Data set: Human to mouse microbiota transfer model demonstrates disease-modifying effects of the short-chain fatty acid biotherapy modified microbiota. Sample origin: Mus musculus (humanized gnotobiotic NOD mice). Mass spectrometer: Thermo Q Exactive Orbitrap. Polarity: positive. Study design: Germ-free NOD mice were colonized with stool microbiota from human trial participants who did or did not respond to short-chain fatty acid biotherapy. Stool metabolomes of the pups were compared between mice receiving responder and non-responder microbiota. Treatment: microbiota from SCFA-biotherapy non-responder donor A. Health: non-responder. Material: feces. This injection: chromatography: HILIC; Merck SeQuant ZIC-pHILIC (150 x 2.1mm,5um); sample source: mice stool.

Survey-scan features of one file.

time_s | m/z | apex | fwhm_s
713 | 230.1224 | 1.4e6 | 22
713 | 222.0548 | 1.4e6 | 13
714 | 205.0825 | 4.4e6 | 27
714 | 319.1504 | 3.0e6 | 28
714 | 386.1570 | 2.4e6 | 19
714 | 206.0452 | 2.3e6 | 32
714 | 279.1082 | 2.3e6 | 20
714 | 313.1528 | 1.4e6 | 15
714 | 180.0662 | 1.3e6 | 15
714 | 456.1488 | 1.2e6 | 67
714 | 145.0477 | 1.2e6 | 12
715 | 188.0383 | 1.3e6 | 15
716 | 284.1251 | 1.3e6 | 16
716 | 317.1603 | 1.1e6 | 7
717 | 281.1502 | 5.3e6 | 23
717 | 228.0985 | 3.9e6 | 18
717 | 165.0552 | 2.2e6 | 15
717 | 318.1671 | 1.2e6 | 24
718 | 263.1117 | 3.4e6 | 15
718 | 301.1390 | 1.9e6 | 44
718 | 266.1133 | 1.3e6 | 11
718 | 208.6352 | 1.2e6 | 25
718 | 237.1239 | 1.2e6 | 20
719 | 355.1488 | 3.1e6 | 20
719 | 177.0875 | 1.8e6 | 55
719 | 321.1454 | 1.2e6 | 13
719 | 416.2621 | 1.0e6 | 20
720 | 329.0845 | 2.6e6 | 66
720 | 289.1761 | 1.5e6 | 23
720 | 331.1297 | 1.3e6 | 35
721 | 427.1834 | 3.5e6 | 23
721 | 388.2557 | 2.8e6 | 29
721 | 183.0658 | 1.9e6 | 15
721 | 293.1503 | 1.4e6 | 13
721 | 371.1822 | 1.4e6 | 19
721 | 194.6320 | 1.3e6 | 38
721 | 417.2001 | 1.1e6 | 20
722 | 246.0975 | 4.4e6 | 71
722 | 213.1239 | 3.8e6 | 107
722 | 217.1552 | 1.6e6 | 17
722 | 499.2035 | 1.5e6 | 75
722 | 185.0565 | 1.3e6 | 9
722 | 273.1073 | 4.8e6 | 33
722 | 168.1024 | 1.8e6 | 15
722 | 209.1394 | 1.2e6 | 16
722 | 234.0436 | 1.2e6 | 20
722 | 375.2356 | 1.2e6 | 18
723 | 304.1387 | 4.0e6 | 21
723 | 184.1086 | 3.4e6 | 18
723 | 347.1248 | 2.6e6 | 28
723 | 218.1391 | 2.3e6 | 25
723 | 144.0771 | 2.2e6 | 15
723 | 261.2009 | 1.8e6 | 25
723 | 147.1132 | 1.5e6 | 16
723 | 253.0822 | 1.4e6 | 17
724 | 332.1934 | 2.8e6 | 30
724 | 264.1448 | 1.5e6 | 36
724 | 304.1873 | 1.4e6 | 33
724 | 313.1762 | 1.3e6 | 43
724 | 285.0547 | 1.3e6 | 18
724 | 257.1866 | 1.3e6 | 16
724 | 209.0926 | 1.3e6 | 21
725 | 173.0427 | 4.1e6 | 25
725 | 325.1009 | 1.8e6 | 22
725 | 349.1771 | 1.3e6 | 9
725 | 130.6024 | 1.3e6 | 21
725 | 209.0540 | 1.0e6 | 14
726 | 168.0660 | 4.3e6 | 17
726 | 325.1397 | 2.4e6 | 35
727 | 363.1402 | 3.0e6 | 16
727 | 279.1318 | 2.7e6 | 17
727 | 287.1602 | 2.4e6 | 19
727 | 170.0928 | 2.3e6 | 15
727 | 451.2301 | 1.1e6 | 21
727 | 226.1189 | 1.0e6 | 35
728 | 399.1849 | 2.6e6 | 8
728 | 347.2294 | 2.2e6 | 35
728 | 235.1085 | 2.0e6 | 12
728 | 255.0967 | 1.9e6 | 50
728 | 211.1447 | 1.4e6 | 15
730 | 187.0719 | 5.0e6 | 17
730 | 196.0611 | 4.3e6 | 27
730 | 344.1334 | 2.0e6 | 29
730 | 317.0845 | 1.7e6 | 26
730 | 319.1324 | 1.4e6 | 25
730 | 225.1240 | 1.3e6 | 24
730 | 303.1555 | 1.2e6 | 29
730 | 382.1700 | 1.1e6 | 57
731 | 345.2249 | 1.9e6 | 34
731 | 417.2459 | 1.5e6 | 29
731 | 228.0331 | 1.4e6 | 23
731 | 307.1024 | 1.3e6 | 28
731 | 210.1132 | 1.2e6 | 32
731 | 167.0919 | 1.1e6 | 35
731 | 195.0247 | 1.1e6 | 17
732 | 318.0813 | 4.6e6 | 21
732 | 368.1920 | 1.4e6 | 15
732 | 421.1825 | 1.4e6 | 15
732 | 159.0768 | 1.3e6 | 25
732 | 309.1434 | 1.1e6 | 20
732 | 203.1032 | 4.7e6 | 16
732 | 407.1052 | 1.7e6 | 37
732 | 389.2114 | 1.2e6 | 38
733 | 332.1706 | 2.0e6 | 29
733 | 181.0977 | 1.7e6 | 15
733 | 328.1026 | 1.1e6 | 32
734 | 296.1137 | 2.9e6 | 30
734 | 271.1411 | 2.8e6 | 18
734 | 286.1415 | 1.9e6 | 29
734 | 341.1466 | 1.3e6 | 7
734 | 433.0397 | 1.2e6 | 30
734 | 147.0768 | 1.1e6 | 51
734 | 268.0810 | 1.0e6 | 50
735 | 280.1047 | 3.8e6 | 33
736 | 399.1780 | 3.2e6 | 23
736 | 304.1526 | 2.5e6 | 34
736 | 225.0742 | 1.4e6 | 50
736 | 302.1222 | 1.3e6 | 46
737 | 203.1396 | 2.8e6 | 16
737 | 304.1035 | 2.4e6 | 63
737 | 397.1360 | 2.3e6 | 18
737 | 194.1030 | 1.5e6 | 29
737 | 402.2457 | 1.3e6 | 25
737 | 385.1611 | 1.2e6 | 44
738 | 254.1503 | 3.5e6 | 15
738 | 310.1294 | 1.5e6 | 35
738 | 383.0432 | 1.3e6 | 16
738 | 471.1920 | 1.2e6 | 15
738 | 493.1738 | 1.1e6 | 16
739 | 289.1530 | 4.4e6 | 17
739 | 291.1554 | 3.5e6 | 30
739 | 336.1292 | 1.2e6 | 5
740 | 288.1901 | 3.9e6 | 15
740 | 389.2396 | 2.2e6 | 25
740 | 224.1286 | 2.0e6 | 24
740 | 214.1192 | 1.8e6 | 17
740 | 339.1176 | 1.3e6 | 48
741 | 339.1542 | 4.0e6 | 23
741 | 371.1950 | 3.6e6 | 20
741 | 257.1133 | 3.1e6 | 22
741 | 222.0766 | 1.6e6 | 19
741 | 358.1808 | 1.1e6 | 13
741 | 316.1524 | 1.1e6 | 10
742 | 411.0575 | 3.1e6 | 54
742 | 371.1438 | 2.9e6 | 35
742 | 291.1191 | 1.5e6 | 26
742 | 338.1438 | 1.0e6 | 39
742 | 241.1297 | 4.6e6 | 19
742 | 274.1402 | 2.9e6 | 18
742 | 132.1022 | 1.1e6 | 20
743 | 340.1618 | 2.5e6 | 15
743 | 273.0586 | 1.1e6 | 15
744 | 357.1791 | 4.3e6 | 25
744 | 409.1817 | 3.6e6 | 15
744 | 336.0669 | 2.9e6 | 25
744 | 349.1108 | 1.5e6 | 27
744 | 411.1385 | 1.2e6 | 31
744 | 246.1232 | 1.2e6 | 17
744 | 605.1805 | 1.1e6 | 11
744 | 254.1240 | 1.1e6 | 31
745 | 148.0971 | 2.9e6 | 24
745 | 262.0926 | 2.1e6 | 34
745 | 247.1407 | 1.6e6 | 16
745 | 298.1147 | 1.5e6 | 50
745 | 279.1189 | 1.4e6 | 16
745 | 382.1980 | 1.2e6 | 10
745 | 195.0767 | 1.1e6 | 16
745 | 385.1226 | 1.1e6 | 38
746 | 299.1220 | 4.0e6 | 25
746 | 284.1252 | 1.7e6 | 8
746 | 248.1497 | 1.6e6 | 18
746 | 309.1294 | 1.3e6 | 17
747 | 404.1662 | 1.2e6 | 26
747 | 229.0813 | 1.0e6 | 19
748 | 206.0665 | 2.7e6 | 17
748 | 413.1554 | 2.5e6 | 25
748 | 211.1062 | 2.2e6 | 15
748 | 341.1346 | 2.1e6 | 34
748 | 367.1504 | 2.1e6 | 28
748 | 152.0766 | 1.8e6 | 17
748 | 372.1427 | 1.4e6 | 25
748 | 368.2180 | 1.2e6 | 15
748 | 259.1023 | 1.1e6 | 11
748 | 356.1342 | 1.1e6 | 38
749 | 208.1185 | 4.6e6 | 25
749 | 234.1343 | 4.1e6 | 20
749 | 214.0717 | 3.5e6 | 55
749 | 302.0857 | 1.5e6 | 13
749 | 346.1494 | 1.2e6 | 20
749 | 329.1835 | 1.2e6 | 24
750 | 345.1644 | 4.0e6 | 15
750 | 219.1176 | 3.0e6 | 17
750 | 152.0571 | 2.5e6 | 14
750 | 240.0977 | 2.0e6 | 34
750 | 402.1495 | 1.6e6 | 30
750 | 361.2084 | 1.6e6 | 33
750 | 359.1819 | 1.3e6 | 21
750 | 341.2631 | 1.0e6 | 48
750 | 199.0706 | 1.0e6 | 44
751 | 343.1629 | 5.3e6 | 19
751 | 180.1024 | 4.2e6 | 12
751 | 328.1392 | 3.6e6 | 17
751 | 306.1587 | 3.1e6 | 17
751 | 253.1551 | 2.3e6 | 14
752 | 189.0740 | 5.3e6 | 15
752 | 271.1017 | 3.0e6 | 41
752 | 245.1499 | 1.4e6 | 25
752 | 331.1855 | 1.2e6 | 19
752 | 222.0878 | 1.2e6 | 45
752 | 283.1414 | 1.1e6 | 10
752 | 307.0924 | 1.1e6 | 11
752 | 415.1717 | 1.0e6 | 29
752 | 222.1340 | 3.4e6 | 15
752 | 201.0876 | 2.0e6 | 21
752 | 193.0903 | 1.3e6 | 27
752 | 167.0819 | 1.2e6 | 16
752 | 228.1346 | 1.0e6 | 16
753 | 273.0021 | 2.3e6 | 16
753 | 338.0829 | 1.7e6 | 23
753 | 238.1077 | 1.1e6 | 24
754 | 219.1345 | 1.6e6 | 25
754 | 324.1147 | 1.1e6 | 11
755 | 323.1605 | 2.3e6 | 15
755 | 427.2449 | 2.0e6 | 14
755 | 363.1773 | 1.6e6 | 22
755 | 359.1620 | 1.1e6 | 10
755 | 219.1068 | 1.1e6 | 24
756 | 289.1394 | 3.6e6 | 24
756 | 374.2399 | 2.4e6 | 34
756 | 345.1293 | 2.3e6 | 35
756 | 476.3293 | 1.5e6 | 34
757 | 116.0814 | 3.9e6 | 18
757 | 423.2176 | 1.3e6 | 8
758 | 391.1216 | 3.5e6 | 30
758 | 284.0992 | 2.6e6 | 17
758 | 701.4937 | 2.3e6 | 60
758 | 116.1030 | 2.2e6 | 11
758 | 317.1044 | 1.8e6 | 23
758 | 168.0659 | 1.2e6 | 17
758 | 217.1552 | 1.1e6 | 21
759 | 310.1503 | 5.0e6 | 21
759 | 332.0762 | 4.9e6 | 16
759 | 380.1809 | 2.4e6 | 16
759 | 246.0376 | 1.6e6 | 18
759 | 305.1164 | 1.0e6 | 14
760 | 176.1285 | 3.6e6 | 15
760 | 162.0554 | 2.9e6 | 15
760 | 224.0556 | 2.1e6 | 19
761 | 138.0527 | 3.6e6 | 18
761 | 117.0681 | 3.4e6 | 16
761 | 299.1364 | 2.3e6 | 18
761 | 247.1657 | 1.9e6 | 15
761 | 390.1875 | 1.8e6 | 13
761 | 379.1716 | 1.5e6 | 21
761 | 200.0276 | 1.5e6 | 15
761 | 327.1917 | 1.4e6 | 15
761 | 173.0926 | 3.3e6 | 33
761 | 268.0927 | 2.7e6 | 34
761 | 200.1763 | 2.2e6 | 22
761 | 383.1532 | 1.9e6 | 24
761 | 387.1744 | 1.6e6 | 42
761 | 308.1609 | 1.5e6 | 39
761 | 513.2678 | 1.2e6 | 31
761 | 160.0350 | 1.1e6 | 10
762 | 450.1239 | 2.8e6 | 20
762 | 116.1041 | 2.4e6 | 7
762 | 244.1297 | 1.6e6 | 26
762 | 195.1133 | 1.2e6 | 13
763 | 229.1549 | 2.8e6 | 14
763 | 116.0396 | 1.9e6 | 18
763 | 221.1219 | 1.6e6 | 29
763 | 270.1337 | 1.6e6 | 22
763 | 439.1878 | 1.1e6 | 40
764 | 362.1757 | 4.1e6 | 29
764 | 421.1635 | 2.2e6 | 12
764 | 299.1600 | 1.8e6 | 17
764 | 340.1873 | 1.6e6 | 12
765 | 116.0869 | 4.1e6 | 5
765 | 257.1373 | 3.2e6 | 20
765 | 356.1551 | 1.7e6 | 33
765 | 349.1607 | 1.2e6 | 34
765 | 371.1814 | 1.2e6 | 10
765 | 422.1666 | 1.0e6 | 10
766 | 259.0920 | 3.5e6 | 25
766 | 189.0876 | 2.6e6 | 15
766 | 472.2812 | 1.8e6 | 37
767 | 375.1399 | 5.0e6 | 21
767 | 292.1393 | 4.0e6 | 43
767 | 398.1569 | 3.9e6 | 17
768 | 242.1139 | 4.9e6 | 19
768 | 245.1134 | 3.0e6 | 60
768 | 110.0715 | 1.1e6 | 7
768 | 237.1239 | 1.0e6 | 6
768 | 366.1770 | 1.0e6 | 12
769 | 234.9183 | 1.6e6 | 21
770 | 475.3260 | 3.7e6 | 162
770 | 191.1477 | 1.2e6 | 14
770 | 272.0759 | 1.0e6 | 17
771 | 186.1130 | 4.9e6 | 16
771 | 198.0879 | 4.8e6 | 20
771 | 410.1661 | 3.0e6 | 24
771 | 365.1732 | 2.6e6 | 23
771 | 226.0823 | 1.9e6 | 16
771 | 143.0819 | 1.8e6 | 15
771 | 392.1934 | 1.1e6 | 21
771 | 262.1179 | 1.0e6 | 11
771 | 210.1130 | 3.7e6 | 19
771 | 248.1246 | 1.8e6 | 21
771 | 375.1763 | 1.8e6 | 30
771 | 344.1937 | 1.8e6 | 17
771 | 263.1240 | 1.5e6 | 39
771 | 471.1919 | 1.5e6 | 37
771 | 414.1388 | 1.3e6 | 12
771 | 347.1810 | 1.3e6 | 24
771 | 237.0975 | 1.3e6 | 24
771 | 303.1552 | 1.2e6 | 29
772 | 331.1147 | 2.4e6 | 27
772 | 391.1874 | 2.1e6 | 7
772 | 349.1112 | 1.9e6 | 26
772 | 275.0743 | 1.7e6 | 37
772 | 432.1487 | 1.6e6 | 19
772 | 397.1222 | 1.6e6 | 24
772 | 175.0799 | 1.5e6 | 23
772 | 418.1984 | 1.4e6 | 18
772 | 195.1237 | 1.2e6 | 31
772 | 285.1443 | 1.1e6 | 16
773 | 174.0876 | 2.4e6 | 12
773 | 260.1972 | 2.0e6 | 22
773 | 272.1611 | 1.7e6 | 32
773 | 267.0976 | 1.7e6 | 22
773 | 329.1177 | 1.4e6 | 19
773 | 341.1703 | 1.3e6 | 25
774 | 160.1558 | 5.4e6 | 9
774 | 168.9465 | 1.8e6 | 54
774 | 160.1890 | 1.8e6 | 13
774 | 389.2397 | 1.2e6 | 32
774 | 245.0631 | 1.2e6 | 43
774 | 343.1116 | 1.1e6 | 15
775 | 261.1085 | 1.5e6 | 18
775 | 476.2359 | 1.3e6 | 13
775 | 270.1200 | 1.2e6 | 36
775 | 163.0717 | 1.1e6 | 8
776 | 350.0962 | 2.1e6 | 15
776 | 281.6349 | 1.1e6 | 14
776 | 249.1341 | 1.0e6 | 24
776 | 348.0986 | 1.0e6 | 50
777 | 470.1876 | 5.3e6 | 45
777 | 256.1182 | 5.3e6 | 15
777 | 160.1155 | 5.0e6 | 13
777 | 199.0832 | 4.3e6 | 20
777 | 332.1932 | 1.7e6 | 17
777 | 296.1133 | 1.6e6 | 22
777 | 160.1838 | 1.4e6 | 9
777 | 344.1542 | 1.2e6 | 13
777 | 305.1520 | 1.1e6 | 15
778 | 344.1340 | 2.5e6 | 28
778 | 275.1361 | 1.6e6 | 19
778 | 314.2080 | 1.1e6 | 41
778 | 270.1086 | 1.1e6 | 15
778 | 319.1625 | 1.0e6 | 11
779 | 161.1309 | 5.2e6 | 12
779 | 364.1989 | 5.1e6 | 18
779 | 129.1024 | 2.7e6 | 18
779 | 329.1705 | 2.1e6 | 18
779 | 207.1062 | 1.2e6 | 31
779 | 237.1239 | 1.2e6 | 20
779 | 168.0769 | 1.1e6 | 13
780 | 234.0780 | 3.1e6 | 66
780 | 265.1117 | 1.3e6 | 31
780 | 209.1279 | 1.2e6 | 13
780 | 155.0108 | 1.2e6 | 14
780 | 268.0807 | 1.2e6 | 38
780 | 496.2392 | 1.2e6 | 7
781 | 160.1515 | 5.2e6 | 5
781 | 352.1603 | 1.8e6 | 32
781 | 403.1808 | 1.7e6 | 15
781 | 345.0462 | 1.3e6 | 15
781 | 203.1032 | 3.7e6 | 21
781 | 188.1034 | 2.7e6 | 24
781 | 347.1247 | 2.4e6 | 35
781 | 288.1439 | 2.1e6 | 18
781 | 318.1172 | 1.9e6 | 18
781 | 123.0444 | 1.7e6 | 19
781 | 215.1031 | 1.6e6 | 29
781 | 382.1700 | 1.5e6 | 30
782 | 227.0646 | 2.6e6 | 16
782 | 273.1080 | 1.8e6 | 9
782 | 400.2184 | 1.5e6 | 13
782 | 160.1638 | 1.5e6 | 9
782 | 208.1814 | 1.4e6 | 29
782 | 254.1241 | 1.2e6 | 31
782 | 393.1875 | 1.1e6 | 30
783 | 192.1089 | 3.7e6 | 13
783 | 202.1080 | 3.4e6 | 20
783 | 323.0643 | 2.7e6 | 15
783 | 231.0977 | 2.5e6 | 55
783 | 168.0638 | 1.9e6 | 11
783 | 187.0720 | 1.6e6 | 38
783 | 248.0750 | 1.6e6 | 16
783 | 250.0926 | 1.3e6 | 24
